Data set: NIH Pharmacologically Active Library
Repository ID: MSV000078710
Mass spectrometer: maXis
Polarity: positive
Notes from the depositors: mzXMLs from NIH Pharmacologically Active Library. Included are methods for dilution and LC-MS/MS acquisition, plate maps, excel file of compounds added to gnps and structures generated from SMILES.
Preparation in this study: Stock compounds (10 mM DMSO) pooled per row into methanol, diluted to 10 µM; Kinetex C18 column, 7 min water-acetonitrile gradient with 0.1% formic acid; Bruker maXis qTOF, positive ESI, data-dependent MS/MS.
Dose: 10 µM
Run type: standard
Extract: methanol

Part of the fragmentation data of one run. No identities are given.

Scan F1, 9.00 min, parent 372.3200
Masse 372.325, Int. 78; Masse 356.295, Int. 100; Masse 353.252, Int. 50; Masse 329.286, Int. 51; Masse 326.169, Int. 42; Masse 245.177, Int. 43; Masse 218.154, Int. 42; Masse 202.171, Int. 52; Masse 162.085, Int. 55; Masse 154.058, Int. 45; Masse 143.096, Int. 48; Masse 142.079, Int. 42; Masse 124.120, Int. 55; Masse 108.892, Int. 45

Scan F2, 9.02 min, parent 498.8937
Masse 497.382, Int. 38; Masse 497.330, Int. 26; Masse 497.285, Int. 27; Masse 496.456, Int. 34; Masse 479.380, Int. 26; Masse 443.389, Int. 31; Masse 337.152, Int. 26; Masse 267.215, Int. 31; Masse 226.952, Int. 44; Masse 217.158, Int. 29; Masse 165.135, Int. 28; Masse 158.962, Int. 100; Masse 109.100, Int. 30; Masse 90.978, Int. 37

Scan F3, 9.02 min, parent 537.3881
Masse 537.391, Int. 100; Masse 496.376, Int. 60; Masse 489.790, Int. 46; Masse 489.328, Int. 50; Masse 416.804, Int. 45; Masse 407.776, Int. 45; Masse 369.215, Int. 46; Masse 318.799, Int. 66; Masse 285.807, Int. 55; Masse 284.295, Int. 46; Masse 268.091, Int. 50; Masse 171.065, Int. 45; Masse 158.964, Int. 54; Masse 152.144, Int. 48

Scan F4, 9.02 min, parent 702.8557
Masse 664.319, Int. 58; Masse 646.375, Int. 45; Masse 645.370, Int. 45; Masse 645.361, Int. 32; Masse 590.405, Int. 29; Masse 466.314, Int. 34; Masse 410.255, Int. 29; Masse 362.931, Int. 41; Masse 226.949, Int. 100; Masse 220.175, Int. 31; Masse 173.081, Int. 29; Masse 161.020, Int. 33; Masse 158.963, Int. 44; Masse 149.045, Int. 30

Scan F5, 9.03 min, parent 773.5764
Masse 773.584, Int. 100; Masse 771.485, Int. 21; Masse 756.951, Int. 21; Masse 748.318, Int. 18; Masse 510.355, Int. 19; Masse 355.080, Int. 20; Masse 243.954, Int. 20; Masse 226.951, Int. 86; Masse 225.054, Int. 18; Masse 220.187, Int. 19; Masse 219.173, Int. 78; Masse 179.004, Int. 18; Masse 163.113, Int. 20; Masse 158.960, Int. 18

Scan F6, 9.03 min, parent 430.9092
Masse 429.387, Int. 63; Masse 424.906, Int. 48; Masse 345.348, Int. 46; Masse 311.299, Int. 59; Masse 279.163, Int. 45; Masse 278.113, Int. 53; Masse 249.130, Int. 57; Masse 236.137, Int. 47; Masse 158.963, Int. 100; Masse 147.124, Int. 49; Masse 134.097, Int. 80; Masse 124.931, Int. 55; Masse 123.116, Int. 49; Masse 91.993, Int. 48

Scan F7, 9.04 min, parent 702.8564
Masse 699.973, Int. 13; Masse 646.371, Int. 20; Masse 645.361, Int. 19; Masse 589.346, Int. 11; Masse 589.279, Int. 16; Masse 499.325, Int. 11; Masse 356.071, Int. 11; Masse 308.898, Int. 10; Masse 268.985, Int. 11; Masse 227.954, Int. 10; Masse 226.951, Int. 100; Masse 158.963, Int. 33; Masse 111.117, Int. 10; Masse 87.880, Int. 11

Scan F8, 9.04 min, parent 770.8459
Masse 768.191, Int. 21; Masse 699.469, Int. 21; Masse 582.899, Int. 23; Masse 524.287, Int. 21; Masse 509.351, Int. 28; Masse 372.105, Int. 24; Masse 362.920, Int. 34; Masse 292.917, Int. 22; Masse 226.948, Int. 100; Masse 219.173, Int. 36; Masse 174.130, Int. 23; Masse 158.966, Int. 29; Masse 108.081, Int. 31; Masse 95.991, Int. 20

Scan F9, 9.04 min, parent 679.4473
Masse 677.478, Int. 93; Masse 677.456, Int. 68; Masse 677.444, Int. 50; Masse 640.726, Int. 49; Masse 607.392, Int. 74; Masse 551.337, Int. 63; Masse 550.269, Int. 50; Masse 549.315, Int. 48; Masse 497.284, Int. 46; Masse 496.279, Int. 63; Masse 495.266, Int. 100; Masse 439.206, Int. 73; Masse 260.880, Int. 45; Masse 226.954, Int. 73

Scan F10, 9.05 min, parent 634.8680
Masse 595.478, Int. 35; Masse 595.392, Int. 24; Masse 585.873, Int. 26; Masse 322.124, Int. 26; Masse 312.311, Int. 26; Masse 283.263, Int. 23; Masse 227.954, Int. 22; Masse 226.951, Int. 100; Masse 213.927, Int. 22; Masse 178.166, Int. 22; Masse 159.971, Int. 22; Masse 158.993, Int. 23; Masse 158.963, Int. 44; Masse 62.046, Int. 27

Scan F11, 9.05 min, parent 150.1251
Masse 135.118, Int. 43; Masse 135.097, Int. 100; Masse 134.096, Int. 99; Masse 133.087, Int. 55; Masse 132.083, Int. 90; Masse 132.065, Int. 45; Masse 131.074, Int. 38; Masse 121.085, Int. 55; Masse 120.080, Int. 98; Masse 107.068, Int. 37; Masse 106.073, Int. 67

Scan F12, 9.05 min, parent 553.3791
Masse 551.617, Int. 92; Masse 551.423, Int. 48; Masse 551.374, Int. 100; Masse 550.630, Int. 84; Masse 459.343, Int. 34; Masse 299.349, Int. 29; Masse 298.348, Int. 37; Masse 289.118, Int. 31; Masse 270.279, Int. 34; Masse 163.139, Int. 35; Masse 133.082, Int. 40; Masse 129.987, Int. 32; Masse 95.085, Int. 37; Masse 44.932, Int. 39

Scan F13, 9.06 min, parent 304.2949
Masse 302.253, Int. 31; Masse 302.197, Int. 26; Masse 302.170, Int. 27; Masse 263.128, Int. 27; Masse 213.246, Int. 100; Masse 212.233, Int. 70; Masse 163.133, Int. 26; Masse 162.895, Int. 25; Masse 159.111, Int. 26; Masse 149.074, Int. 27; Masse 144.095, Int. 26; Masse 92.075, Int. 33; Masse 91.053, Int. 48; Masse 74.012, Int. 24

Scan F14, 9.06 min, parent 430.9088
Masse 429.324, Int. 32; Masse 428.384, Int. 31; Masse 410.038, Int. 35; Masse 311.176, Int. 28; Masse 296.114, Int. 31; Masse 227.090, Int. 29; Masse 226.950, Int. 26; Masse 206.159, Int. 28; Masse 188.080, Int. 25; Masse 184.885, Int. 26; Masse 173.104, Int. 25; Masse 158.965, Int. 100; Masse 147.910, Int. 26; Masse 109.956, Int. 24

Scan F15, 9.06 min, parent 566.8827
Masse 564.880, Int. 30; Masse 564.434, Int. 40; Masse 564.380, Int. 29; Masse 563.375, Int. 45; Masse 527.447, Int. 26; Masse 525.419, Int. 37; Masse 497.282, Int. 37; Masse 434.693, Int. 29; Masse 228.950, Int. 27; Masse 226.950, Int. 100; Masse 207.212, Int. 26; Masse 158.963, Int. 74; Masse 155.048, Int. 27; Masse 103.093, Int. 26

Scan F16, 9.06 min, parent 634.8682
Masse 632.440, Int. 30; Masse 632.364, Int. 38; Masse 517.324, Int. 29; Masse 437.307, Int. 28; Masse 437.224, Int. 27; Masse 329.207, Int. 28; Masse 311.292, Int. 25; Masse 301.160, Int. 29; Masse 227.949, Int. 24; Masse 226.953, Int. 100; Masse 158.965, Int. 38; Masse 149.132, Int. 26; Masse 114.093, Int. 29; Masse 90.973, Int. 25

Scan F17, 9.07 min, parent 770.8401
Masse 767.473, Int. 20; Masse 766.983, Int. 16; Masse 525.327, Int. 14; Masse 512.094, Int. 15; Masse 427.194, Int. 16; Masse 261.150, Int. 15; Masse 260.976, Int. 15; Masse 226.952, Int. 100; Masse 226.895, Int. 19; Masse 220.178, Int. 17; Masse 219.172, Int. 50; Masse 199.143, Int. 19; Masse 163.116, Int. 15; Masse 158.964, Int. 15

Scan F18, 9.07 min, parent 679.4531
Masse 679.459, Int. 100; Masse 677.441, Int. 23; Masse 663.442, Int. 27; Masse 608.399, Int. 18; Masse 552.367, Int. 16; Masse 551.322, Int. 32; Masse 496.265, Int. 24; Masse 495.264, Int. 48; Masse 493.268, Int. 18; Masse 491.973, Int. 15; Masse 439.203, Int. 25; Masse 383.121, Int. 17; Masse 158.094, Int. 17; Masse 136.103, Int. 21

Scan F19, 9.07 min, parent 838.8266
Masse 620.399, Int. 19; Masse 466.284, Int. 19; Masse 393.230, Int. 22; Masse 362.934, Int. 39; Masse 322.874, Int. 22; Masse 321.010, Int. 19; Masse 315.202, Int. 20; Masse 306.879, Int. 18; Masse 226.951, Int. 100; Masse 194.128, Int. 24; Masse 162.943, Int. 19; Masse 158.958, Int. 37; Masse 129.989, Int. 20; Masse 116.133, Int. 20

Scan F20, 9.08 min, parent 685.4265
Masse 685.436, Int. 100; Masse 683.424, Int. 9; Masse 505.352, Int. 7; Masse 444.320, Int. 7; Masse 388.245, Int. 7; Masse 360.018, Int. 10; Masse 341.020, Int. 7; Masse 303.143, Int. 6; Masse 286.999, Int. 6; Masse 273.051, Int. 6; Masse 259.185, Int. 7; Masse 147.060, Int. 11; Masse 128.947, Int. 7; Masse 121.103, Int. 7

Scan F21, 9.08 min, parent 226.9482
Masse 211.095, Int. 38; Masse 210.130, Int. 38; Masse 198.125, Int. 63; Masse 197.109, Int. 35; Masse 185.113, Int. 32; Masse 181.084, Int. 39; Masse 171.128, Int. 36; Masse 171.103, Int. 100; Masse 157.089, Int. 71; Masse 128.964, Int. 40; Masse 128.065, Int. 42; Masse 122.104, Int. 36; Masse 116.977, Int. 36; Masse 110.129, Int. 33

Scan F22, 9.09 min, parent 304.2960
Masse 304.297, Int. 99; Masse 302.260, Int. 41; Masse 289.270, Int. 33; Masse 277.111, Int. 40; Masse 259.140, Int. 39; Masse 257.176, Int. 32; Masse 212.267, Int. 42; Masse 212.239, Int. 100; Masse 174.119, Int. 36; Masse 161.119, Int. 34; Masse 158.101, Int. 36; Masse 142.069, Int. 36; Masse 132.067, Int. 32; Masse 122.054, Int. 34

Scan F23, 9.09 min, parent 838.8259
Masse 835.385, Int. 31; Masse 673.453, Int. 41; Masse 553.364, Int. 31; Masse 544.332, Int. 31; Masse 517.455, Int. 33; Masse 441.216, Int. 35; Masse 438.298, Int. 36; Masse 371.196, Int. 34; Masse 362.923, Int. 47; Masse 294.934, Int. 51; Masse 226.950, Int. 100; Masse 175.119, Int. 31; Masse 158.964, Int. 82; Masse 90.974, Int. 29

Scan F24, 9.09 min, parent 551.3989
Masse 549.403, Int. 97; Masse 511.404, Int. 100; Masse 509.372, Int. 63; Masse 467.311, Int. 63; Masse 463.267, Int. 52; Masse 370.831, Int. 54; Masse 370.214, Int. 55; Masse 322.127, Int. 56; Masse 321.145, Int. 54; Masse 230.915, Int. 57; Masse 227.122, Int. 57; Masse 211.080, Int. 53; Masse 200.142, Int. 53; Masse 136.072, Int. 53

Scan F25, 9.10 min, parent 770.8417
Masse 768.368, Int. 19; Masse 768.004, Int. 17; Masse 750.514, Int. 17; Masse 746.511, Int. 17; Masse 512.027, Int. 19; Masse 249.127, Int. 19; Masse 226.950, Int. 100; Masse 219.172, Int. 36; Masse 217.153, Int. 17; Masse 163.107, Int. 25; Masse 159.972, Int. 27; Masse 158.966, Int. 39; Masse 131.092, Int. 17; Masse 93.036, Int. 22

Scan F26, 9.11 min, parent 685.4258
Masse 685.432, Int. 100; Masse 683.425, Int. 11; Masse 682.455, Int. 6; Masse 649.425, Int. 5; Masse 647.565, Int. 5; Masse 608.380, Int. 7; Masse 440.209, Int. 6; Masse 372.039, Int. 5; Masse 251.113, Int. 5; Masse 226.951, Int. 9; Masse 225.042, Int. 8; Masse 172.045, Int. 5; Masse 106.063, Int. 5; Masse 93.885, Int. 5

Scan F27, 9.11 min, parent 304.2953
Masse 302.188, Int. 18; Masse 302.167, Int. 19; Masse 287.181, Int. 17; Masse 286.231, Int. 25; Masse 284.197, Int. 15; Masse 244.197, Int. 16; Masse 212.237, Int. 100; Masse 210.219, Int. 16; Masse 200.122, Int. 21; Masse 186.143, Int. 16; Masse 157.097, Int. 22; Masse 147.107, Int. 21; Masse 105.075, Int. 16; Masse 91.054, Int. 16

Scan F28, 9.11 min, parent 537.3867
Masse 537.390, Int. 100; Masse 535.323, Int. 65; Masse 499.315, Int. 46; Masse 496.358, Int. 51; Masse 494.339, Int. 63; Masse 370.199, Int. 54; Masse 369.196, Int. 46; Masse 318.790, Int. 60; Masse 308.809, Int. 43; Masse 252.167, Int. 49; Masse 230.931, Int. 49; Masse 157.099, Int. 43; Masse 109.102, Int. 50; Masse 107.084, Int. 52

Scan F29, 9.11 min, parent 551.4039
Masse 549.834, Int. 47; Masse 549.401, Int. 100; Masse 507.353, Int. 84; Masse 498.595, Int. 51; Masse 481.352, Int. 48; Masse 441.266, Int. 48; Masse 400.760, Int. 49; Masse 386.462, Int. 49; Masse 298.332, Int. 67; Masse 264.875, Int. 48; Masse 243.143, Int. 49; Masse 184.083, Int. 49; Masse 178.937, Int. 50; Masse 113.132, Int. 59

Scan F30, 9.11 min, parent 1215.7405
Masse 1215.751, Int. 100; Masse 1197.873, Int. 25; Masse 1039.670, Int. 23; Masse 980.934, Int. 20; Masse 970.935, Int. 25; Masse 947.590, Int. 33; Masse 453.686, Int. 20; Masse 438.448, Int. 23; Masse 403.406, Int. 27; Masse 355.076, Int. 20; Masse 261.169, Int. 20; Masse 242.919, Int. 21; Masse 226.944, Int. 57; Masse 226.852, Int. 20

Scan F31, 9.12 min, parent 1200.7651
Masse 1200.781, Int. 100; Masse 702.826, Int. 15; Masse 543.862, Int. 16; Masse 537.386, Int. 16; Masse 488.861, Int. 15; Masse 430.925, Int. 24; Masse 365.051, Int. 18; Masse 362.920, Int. 27; Masse 357.131, Int. 16; Masse 341.313, Int. 17; Masse 226.944, Int. 27; Masse 219.159, Int. 17; Masse 218.910, Int. 16; Masse 73.903, Int. 21

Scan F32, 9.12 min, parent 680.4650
Masse 647.565, Int. 20; Masse 608.396, Int. 18; Masse 607.390, Int. 40; Masse 606.384, Int. 18; Masse 552.332, Int. 30; Masse 551.325, Int. 51; Masse 496.263, Int. 37; Masse 495.264, Int. 100; Masse 493.234, Int. 20; Masse 440.223, Int. 24; Masse 439.201, Int. 35; Masse 439.186, Int. 26; Masse 383.143, Int. 17; Masse 362.246, Int. 17

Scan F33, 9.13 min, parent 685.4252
Masse 685.431, Int. 100; Masse 683.439, Int. 7; Masse 681.460, Int. 6; Masse 561.814, Int. 6; Masse 421.258, Int. 7; Masse 383.147, Int. 10; Masse 371.759, Int. 6; Masse 357.669, Int. 6; Masse 341.008, Int. 8; Masse 239.095, Int. 12; Masse 236.988, Int. 6; Masse 179.953, Int. 6; Masse 139.084, Int. 7; Masse 119.090, Int. 8

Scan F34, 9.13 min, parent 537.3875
Masse 535.401, Int. 87; Masse 497.343, Int. 67; Masse 496.366, Int. 75; Masse 495.334, Int. 66; Masse 494.316, Int. 84; Masse 369.209, Int. 93; Masse 323.167, Int. 87; Masse 303.316, Int. 100; Masse 262.847, Int. 66; Masse 219.166, Int. 66; Masse 167.139, Int. 67; Masse 156.962, Int. 70; Masse 143.015, Int. 72; Masse 135.117, Int. 87

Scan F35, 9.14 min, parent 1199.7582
Masse 1199.773, Int. 100; Masse 1197.778, Int. 16; Masse 921.590, Int. 22; Masse 692.768, Int. 16; Masse 685.453, Int. 15; Masse 631.378, Int. 16; Masse 537.389, Int. 32; Masse 450.876, Int. 13; Masse 413.900, Int. 19; Masse 281.924, Int. 16; Masse 268.956, Int. 16; Masse 219.182, Int. 25; Masse 218.975, Int. 15; Masse 205.108, Int. 16

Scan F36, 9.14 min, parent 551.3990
Masse 549.461, Int. 66; Masse 549.405, Int. 100; Masse 548.822, Int. 63; Masse 524.022, Int. 55; Masse 512.387, Int. 59; Masse 509.384, Int. 80; Masse 369.209, Int. 88; Masse 301.692, Int. 54; Masse 281.112, Int. 55; Masse 198.128, Int. 66; Masse 147.117, Int. 75; Masse 129.982, Int. 59; Masse 117.958, Int. 89; Masse 88.981, Int. 55

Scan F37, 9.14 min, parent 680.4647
Masse 680.457, Int. 100; Masse 677.488, Int. 55; Masse 608.407, Int. 57; Masse 608.366, Int. 39; Masse 607.411, Int. 41; Masse 551.334, Int. 95; Masse 496.267, Int. 95; Masse 495.260, Int. 79; Masse 456.204, Int. 51; Masse 440.204, Int. 89; Masse 439.206, Int. 78; Masse 383.155, Int. 58; Masse 239.113, Int. 38; Masse 235.049, Int. 41

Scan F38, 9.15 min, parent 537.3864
Masse 537.387, Int. 100; Masse 513.952, Int. 56; Masse 513.280, Int. 44; Masse 505.401, Int. 33; Masse 490.425, Int. 41; Masse 319.791, Int. 31; Masse 289.172, Int. 31; Masse 221.169, Int. 41; Masse 199.143, Int. 31; Masse 185.127, Int. 33; Masse 183.059, Int. 46; Masse 165.163, Int. 36; Masse 142.937, Int. 40; Masse 140.138, Int. 32

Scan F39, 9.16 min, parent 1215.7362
Masse 891.561, Int. 63; Masse 744.832, Int. 56; Masse 686.433, Int. 54; Masse 668.843, Int. 63; Masse 567.443, Int. 60; Masse 551.405, Int. 100; Masse 536.779, Int. 57; Masse 452.814, Int. 71; Masse 426.129, Int. 87; Masse 367.901, Int. 70; Masse 358.113, Int. 57; Masse 355.925, Int. 64; Masse 355.073, Int. 61; Masse 243.942, Int. 54

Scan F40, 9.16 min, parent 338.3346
Masse 321.320, Int. 92; Masse 300.038, Int. 56; Masse 268.160, Int. 64; Masse 256.277, Int. 92; Masse 256.255, Int. 74; Masse 227.164, Int. 64; Masse 207.191, Int. 90; Masse 202.100, Int. 84; Masse 197.123, Int. 96; Masse 196.838, Int. 76; Masse 160.107, Int. 70; Masse 159.099, Int. 100; Masse 126.124, Int. 44; Masse 118.970, Int. 84

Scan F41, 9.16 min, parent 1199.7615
Masse 1199.773, Int. 100; Masse 1197.758, Int. 15; Masse 930.622, Int. 13; Masse 685.448, Int. 14; Masse 584.567, Int. 15; Masse 538.373, Int. 18; Masse 537.408, Int. 15; Masse 498.333, Int. 14; Masse 416.751, Int. 18; Masse 348.685, Int. 14; Masse 226.963, Int. 18; Masse 220.178, Int. 14; Masse 163.113, Int. 13; Masse 125.843, Int. 14

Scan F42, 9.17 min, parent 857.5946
Masse 854.728, Int. 30; Masse 794.444, Int. 30; Masse 757.505, Int. 58; Masse 756.564, Int. 36; Masse 756.508, Int. 60; Masse 755.496, Int. 100; Masse 727.513, Int. 38; Masse 333.111, Int. 30; Masse 329.264, Int. 30; Masse 312.828, Int. 36; Masse 271.160, Int. 31; Masse 244.997, Int. 36; Masse 177.065, Int. 43; Masse 63.897, Int. 34

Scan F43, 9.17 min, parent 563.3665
Masse 561.363, Int. 100; Masse 523.376, Int. 76; Masse 522.397, Int. 56; Masse 521.355, Int. 83; Masse 476.699, Int. 64; Masse 447.316, Int. 59; Masse 398.214, Int. 69; Masse 361.326, Int. 59; Masse 357.184, Int. 54; Masse 270.338, Int. 71; Masse 263.157, Int. 54; Masse 226.939, Int. 55; Masse 164.920, Int. 55; Masse 101.066, Int. 64

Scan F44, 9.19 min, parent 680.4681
Masse 659.492, Int. 53; Masse 608.376, Int. 65; Masse 551.322, Int. 65; Masse 506.923, Int. 49; Masse 497.276, Int. 61; Masse 496.271, Int. 83; Masse 495.256, Int. 100; Masse 440.202, Int. 98; Masse 393.206, Int. 47; Masse 307.106, Int. 48; Masse 283.101, Int. 48; Masse 200.122, Int. 54; Masse 142.932, Int. 53; Masse 124.069, Int. 48

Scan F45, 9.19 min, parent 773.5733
Masse 773.576, Int. 55; Masse 715.515, Int. 31; Masse 626.412, Int. 38; Masse 513.365, Int. 29; Masse 510.339, Int. 36; Masse 456.289, Int. 32; Masse 455.292, Int. 69; Masse 432.914, Int. 30; Masse 381.225, Int. 36; Masse 219.178, Int. 100; Masse 203.149, Int. 32; Masse 167.940, Int. 36; Masse 163.100, Int. 36; Masse 158.963, Int. 32

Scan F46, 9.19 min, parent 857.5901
Masse 857.584, Int. 26; Masse 757.513, Int. 27; Masse 756.492, Int. 100; Masse 755.486, Int. 56; Masse 612.610, Int. 28; Masse 607.414, Int. 30; Masse 586.759, Int. 27; Masse 566.371, Int. 35; Masse 448.259, Int. 30; Masse 411.219, Int. 30; Masse 360.316, Int. 30; Masse 267.088, Int. 34; Masse 226.957, Int. 28; Masse 129.982, Int. 27

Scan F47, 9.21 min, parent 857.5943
Masse 756.494, Int. 38; Masse 755.497, Int. 100; Masse 727.518, Int. 22; Masse 702.235, Int. 25; Masse 480.745, Int. 22; Masse 467.371, Int. 29; Masse 428.779, Int. 22; Masse 413.252, Int. 21; Masse 361.144, Int. 27; Masse 303.909, Int. 24; Masse 241.133, Int. 22; Masse 226.945, Int. 27; Masse 130.157, Int. 25; Masse 117.085, Int. 23

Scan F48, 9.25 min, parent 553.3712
Masse 551.468, Int. 26; Masse 435.772, Int. 32; Masse 393.872, Int. 38; Masse 369.211, Int. 25; Masse 351.156, Int. 28; Masse 313.177, Int. 37; Masse 281.913, Int. 40; Masse 212.000, Int. 27; Masse 188.020, Int. 35; Masse 185.132, Int. 33; Masse 170.085, Int. 27; Masse 151.149, Int. 38; Masse 117.965, Int. 100; Masse 115.965, Int. 26

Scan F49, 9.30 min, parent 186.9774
Masse 173.104, Int. 32; Masse 172.098, Int. 25; Masse 144.141, Int. 29; Masse 144.098, Int. 33; Masse 134.962, Int. 23; Masse 131.950, Int. 26; Masse 128.957, Int. 24; Masse 126.970, Int. 29; Masse 120.961, Int. 32; Masse 118.969, Int. 32; Masse 118.938, Int. 23; Masse 116.971, Int. 63; Masse 100.955, Int. 48; Masse 98.959, Int. 100

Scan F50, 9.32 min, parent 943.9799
Masse 943.985, Int. 33; Masse 834.326, Int. 31; Masse 814.598, Int. 38; Masse 802.396, Int. 40; Masse 740.741, Int. 30; Masse 696.944, Int. 42; Masse 529.096, Int. 31; Masse 492.842, Int. 33; Masse 397.769, Int. 33; Masse 232.922, Int. 100; Masse 218.945, Int. 33; Masse 214.917, Int. 92; Masse 201.891, Int. 30; Masse 198.949, Int. 32

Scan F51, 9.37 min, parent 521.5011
Masse 489.912, Int. 41; Masse 484.452, Int. 60; Masse 455.204, Int. 41; Masse 453.934, Int. 44; Masse 369.357, Int. 46; Masse 368.427, Int. 44; Masse 324.779, Int. 46; Masse 316.779, Int. 45; Masse 268.932, Int. 45; Masse 258.850, Int. 45; Masse 214.917, Int. 100; Masse 175.991, Int. 43; Masse 152.948, Int. 40; Masse 141.029, Int. 59

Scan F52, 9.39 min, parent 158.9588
Masse 157.095, Int. 61; Masse 146.078, Int. 38; Masse 128.042, Int. 100; Masse 127.006, Int. 37; Masse 115.967, Int. 42; Masse 115.056, Int. 46; Masse 114.930, Int. 59; Masse 104.063, Int. 63; Masse 97.988, Int. 39; Masse 97.969, Int. 47

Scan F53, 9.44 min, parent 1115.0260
Masse 922.025, Int. 19; Masse 899.213, Int. 18; Masse 893.760, Int. 27; Masse 891.328, Int. 23; Masse 842.816, Int. 26; Masse 760.947, Int. 18; Masse 196.031, Int. 23; Masse 195.987, Int. 18; Masse 194.033, Int. 100; Masse 193.081, Int. 20; Masse 191.107, Int. 23; Masse 176.988, Int. 19; Masse 162.044, Int. 19; Masse 110.092, Int. 26

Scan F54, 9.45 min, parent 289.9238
Masse 245.137, Int. 50; Masse 237.906, Int. 48; Masse 218.910, Int. 44; Masse 218.877, Int. 45; Masse 206.888, Int. 78; Masse 202.868, Int. 41; Masse 201.886, Int. 93; Masse 180.894, Int. 49; Masse 177.869, Int. 40; Masse 174.090, Int. 42; Masse 162.902, Int. 43; Masse 156.892, Int. 100; Masse 128.900, Int. 45; Masse 126.984, Int. 44

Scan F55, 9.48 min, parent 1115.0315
Masse 911.995, Int. 12; Masse 765.406, Int. 12; Masse 481.146, Int. 16; Masse 213.996, Int. 14; Masse 204.033, Int. 15; Masse 197.107, Int. 16; Masse 196.032, Int. 37; Masse 195.035, Int. 14; Masse 194.835, Int. 13; Masse 194.033, Int. 100; Masse 176.028, Int. 15; Masse 173.998, Int. 13; Masse 97.941, Int. 13; Masse 89.016, Int. 12

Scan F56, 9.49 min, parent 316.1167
Masse 275.064, Int. 56; Masse 251.914, Int. 50; Masse 244.063, Int. 63; Masse 237.113, Int. 53; Masse 230.892, Int. 100; Masse 219.868, Int. 66; Masse 217.863, Int. 59; Masse 199.899, Int. 50; Masse 173.883, Int. 54; Masse 158.928, Int. 56; Masse 142.974, Int. 53; Masse 137.955, Int. 50; Masse 121.064, Int. 59; Masse 107.044, Int. 57

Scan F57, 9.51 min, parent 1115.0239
Masse 1077.756, Int. 13; Masse 943.987, Int. 7; Masse 886.504, Int. 9; Masse 498.284, Int. 7; Masse 304.791, Int. 14; Masse 199.998, Int. 8; Masse 196.034, Int. 56; Masse 194.032, Int. 100; Masse 193.081, Int. 9; Masse 192.027, Int. 9; Masse 180.953, Int. 7; Masse 176.021, Int. 7; Masse 131.966, Int. 8; Masse 62.079, Int. 8

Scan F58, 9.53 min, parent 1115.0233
Masse 898.210, Int. 11; Masse 765.599, Int. 11; Masse 240.228, Int. 10; Masse 206.023, Int. 16; Masse 203.086, Int. 11; Masse 197.042, Int. 15; Masse 196.031, Int. 57; Masse 195.036, Int. 38; Masse 194.035, Int. 100; Masse 193.050, Int. 11; Masse 151.012, Int. 15; Masse 88.998, Int. 11; Masse 82.117, Int. 16; Masse 57.968, Int. 14

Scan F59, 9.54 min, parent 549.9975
Masse 495.276, Int. 46; Masse 433.797, Int. 47; Masse 420.751, Int. 56; Masse 406.442, Int. 50; Masse 321.934, Int. 50; Masse 306.220, Int. 61; Masse 299.942, Int. 53; Masse 246.144, Int. 47; Masse 202.106, Int. 47; Masse 133.968, Int. 64; Masse 131.861, Int. 51; Masse 122.003, Int. 47; Masse 121.974, Int. 45; Masse 115.958, Int. 100

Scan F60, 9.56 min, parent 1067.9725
Masse 1003.915, Int. 47; Masse 878.143, Int. 43; Masse 860.065, Int. 40; Masse 836.713, Int. 45; Masse 828.798, Int. 62; Masse 828.025, Int. 39; Masse 802.813, Int. 50; Masse 757.547, Int. 52; Masse 545.776, Int. 44; Masse 490.759, Int. 43; Masse 202.103, Int. 49; Masse 176.975, Int. 100; Masse 166.982, Int. 44; Masse 164.980, Int. 50

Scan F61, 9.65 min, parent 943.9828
Masse 830.634, Int. 43; Masse 823.993, Int. 100; Masse 786.620, Int. 45; Masse 765.732, Int. 42; Masse 711.793, Int. 49; Masse 697.896, Int. 40; Masse 674.016, Int. 43; Masse 651.684, Int. 47; Masse 638.068, Int. 71; Masse 611.320, Int. 43; Masse 596.028, Int. 63; Masse 550.838, Int. 38; Masse 377.356, Int. 53; Masse 277.692, Int. 69

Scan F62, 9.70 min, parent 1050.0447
Masse 1028.967, Int. 32; Masse 1005.997, Int. 22; Masse 1004.261, Int. 23; Masse 877.885, Int. 23; Masse 857.587, Int. 20; Masse 827.522, Int. 35; Masse 765.815, Int. 22; Masse 610.661, Int. 20; Masse 520.715, Int. 21; Masse 497.804, Int. 34; Masse 389.960, Int. 34; Masse 140.982, Int. 21; Masse 129.052, Int. 100; Masse 123.105, Int. 26

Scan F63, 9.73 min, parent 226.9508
Masse 180.929, Int. 38; Masse 169.909, Int. 31; Masse 166.958, Int. 33; Masse 148.946, Int. 29; Masse 145.931, Int. 100; Masse 138.964, Int. 30; Masse 128.947, Int. 28; Masse 125.934, Int. 38; Masse 120.954, Int. 28; Masse 119.072, Int. 28; Masse 118.942, Int. 28; Masse 112.956, Int. 29; Masse 105.936, Int. 34; Masse 101.949, Int. 34

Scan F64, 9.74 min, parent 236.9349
Masse 235.159, Int. 46; Masse 203.950, Int. 54; Masse 199.944, Int. 47; Masse 194.944, Int. 66; Masse 194.908, Int. 46; Masse 193.914, Int. 44; Masse 186.937, Int. 47; Masse 168.930, Int. 75; Masse 166.992, Int. 55; Masse 166.953, Int. 45; Masse 156.889, Int. 53; Masse 142.029, Int. 54; Masse 134.941, Int. 46; Masse 132.902, Int. 100

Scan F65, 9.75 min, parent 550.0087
Masse 498.502, Int. 53; Masse 474.793, Int. 47; Masse 466.666, Int. 47; Masse 454.930, Int. 45; Masse 440.434, Int. 50; Masse 433.217, Int. 54; Masse 394.458, Int. 50; Masse 368.967, Int. 43; Masse 248.944, Int. 54; Masse 174.984, Int. 41; Masse 174.056, Int. 45; Masse 166.029, Int. 49; Masse 137.845, Int. 50; Masse 115.959, Int. 100

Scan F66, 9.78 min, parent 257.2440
Masse 255.185, Int. 38; Masse 219.800, Int. 42; Masse 218.919, Int. 40; Masse 197.906, Int. 35; Masse 186.918, Int. 64; Masse 183.914, Int. 100; Masse 178.927, Int. 68; Masse 177.924, Int. 55; Masse 170.940, Int. 62; Masse 167.927, Int. 40; Masse 167.909, Int. 52; Masse 156.969, Int. 52; Masse 112.923, Int. 62; Masse 101.952, Int. 44

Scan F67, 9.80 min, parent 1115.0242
Masse 922.986, Int. 10; Masse 857.708, Int. 14; Masse 829.635, Int. 11; Masse 809.940, Int. 13; Masse 801.082, Int. 15; Masse 614.784, Int. 12; Masse 607.923, Int. 15; Masse 224.016, Int. 14; Masse 197.114, Int. 11; Masse 196.034, Int. 29; Masse 195.052, Int. 12; Masse 194.033, Int. 100; Masse 161.986, Int. 10; Masse 158.958, Int. 10

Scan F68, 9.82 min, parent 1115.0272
Masse 1099.915, Int. 21; Masse 1083.441, Int. 22; Masse 616.992, Int. 23; Masse 197.073, Int. 27; Masse 197.036, Int. 22; Masse 196.035, Int. 83; Masse 194.988, Int. 24; Masse 194.033, Int. 100; Masse 193.078, Int. 21; Masse 192.015, Int. 22; Masse 163.032, Int. 23; Masse 158.971, Int. 23; Masse 113.071, Int. 22; Masse 85.956, Int. 23

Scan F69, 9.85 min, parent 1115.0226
Masse 1040.863, Int. 19; Masse 795.583, Int. 28; Masse 625.306, Int. 31; Masse 483.953, Int. 22; Masse 197.117, Int. 29; Masse 196.031, Int. 87; Masse 195.033, Int. 39; Masse 194.033, Int. 100; Masse 189.990, Int. 23; Masse 176.063, Int. 19; Masse 157.099, Int. 19; Masse 116.846, Int. 24; Masse 114.074, Int. 19; Masse 107.961, Int. 20

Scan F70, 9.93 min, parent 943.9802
Masse 940.936, Int. 76; Masse 842.065, Int. 59; Masse 774.858, Int. 100; Masse 760.871, Int. 69; Masse 753.592, Int. 78; Masse 743.664, Int. 60; Masse 663.039, Int. 100; Masse 657.944, Int. 59; Masse 655.266, Int. 59; Masse 594.780, Int. 71; Masse 594.265, Int. 72; Masse 565.954, Int. 69; Masse 454.929, Int. 55; Masse 172.056, Int. 72

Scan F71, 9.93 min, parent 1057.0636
Masse 945.967, Int. 33; Masse 943.994, Int. 31; Masse 943.940, Int. 100; Masse 898.903, Int. 31; Masse 790.035, Int. 34; Masse 758.495, Int. 33; Masse 716.426, Int. 47; Masse 654.334, Int. 40; Masse 645.616, Int. 35; Masse 636.008, Int. 40; Masse 610.439, Int. 32; Masse 468.857, Int. 49; Masse 139.089, Int. 65; Masse 136.070, Int. 75

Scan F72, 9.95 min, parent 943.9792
Masse 943.989, Int. 100; Masse 941.576, Int. 35; Masse 921.998, Int. 37; Masse 790.012, Int. 54; Masse 789.967, Int. 35; Masse 687.142, Int. 42; Masse 678.358, Int. 54; Masse 659.042, Int. 45; Masse 640.730, Int. 51; Masse 474.875, Int. 35; Masse 474.273, Int. 33; Masse 396.980, Int. 49; Masse 395.482, Int. 56; Masse 135.004, Int. 45

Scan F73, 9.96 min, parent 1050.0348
Masse 1005.963, Int. 25; Masse 958.509, Int. 31; Masse 943.990, Int. 32; Masse 936.703, Int. 24; Masse 931.459, Int. 33; Masse 913.727, Int. 25; Masse 913.288, Int. 27; Masse 874.202, Int. 35; Masse 822.485, Int. 29; Masse 796.695, Int. 25; Masse 746.782, Int. 28; Masse 563.754, Int. 31; Masse 419.213, Int. 34; Masse 129.052, Int. 100

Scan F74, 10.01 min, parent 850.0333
Masse 809.017, Int. 36; Masse 808.944, Int. 29; Masse 808.003, Int. 100; Masse 807.940, Int. 50; Masse 790.023, Int. 30; Masse 720.752, Int. 36; Masse 688.003, Int. 28; Masse 675.949, Int. 36; Masse 655.933, Int. 26; Masse 647.610, Int. 31; Masse 625.619, Int. 30; Masse 490.728, Int. 26; Masse 421.224, Int. 41; Masse 339.949, Int. 31

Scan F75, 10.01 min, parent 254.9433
Masse 208.925, Int. 31; Masse 198.928, Int. 43; Masse 183.915, Int. 46; Masse 181.098, Int. 35; Masse 178.919, Int. 32; Masse 177.915, Int. 63; Masse 169.908, Int. 46; Masse 168.923, Int. 35; Masse 167.915, Int. 55; Masse 165.904, Int. 100; Masse 158.091, Int. 32; Masse 152.982, Int. 42; Masse 151.916, Int. 48; Masse 131.975, Int. 40
